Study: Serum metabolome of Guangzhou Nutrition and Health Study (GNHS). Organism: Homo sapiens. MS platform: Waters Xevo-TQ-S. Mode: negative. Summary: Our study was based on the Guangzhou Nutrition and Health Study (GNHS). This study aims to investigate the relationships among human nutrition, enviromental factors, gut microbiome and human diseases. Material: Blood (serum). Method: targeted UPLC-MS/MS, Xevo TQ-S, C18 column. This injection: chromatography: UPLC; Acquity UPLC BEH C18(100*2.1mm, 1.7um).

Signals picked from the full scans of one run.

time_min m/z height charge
8.21 357.400 1.2e4 -
8.36 360.400 2.3e6 -
8.36 357.400 1.1e6 -
8.40 546.200 1.4e5 -
8.59 360.400 1.6e4 -
8.81 546.200 2.0e5 -
8.98 357.400 9.1e3 -
9.06 357.400 6.3e3 -
9.11 357.400 8.1e3 -
9.14 546.200 8.6e4 -
9.17 546.200 1.2e6 -
9.20 546.200 1.2e6 -
9.20 357.400 3.2e3 -
9.27 546.200 3.2e5 -
9.46 546.200 1.3e6 -
9.49 546.200 1.1e6 -
9.70 360.400 1.1e6 -
9.72 357.400 3.9e5 -
9.95 546.200 2.0e5 -
9.99 357.400 1.3e6 -
10.00 546.200 2.0e5 -
10.01 360.400 5.9e3 -
10.31 546.200 1.0e5 -
10.31 542.200 3.9e4 -
10.32 546.200 2.3e4 -
10.37 542.200 1.8e4 -
10.38 546.200 9.4e4 -
10.42 360.400 4.9e3 -
10.51 357.400 1.9e4 -
10.61 357.400 2.0e4 -
10.68 357.400 5.3e3 -
10.81 357.400 9.0e3 -
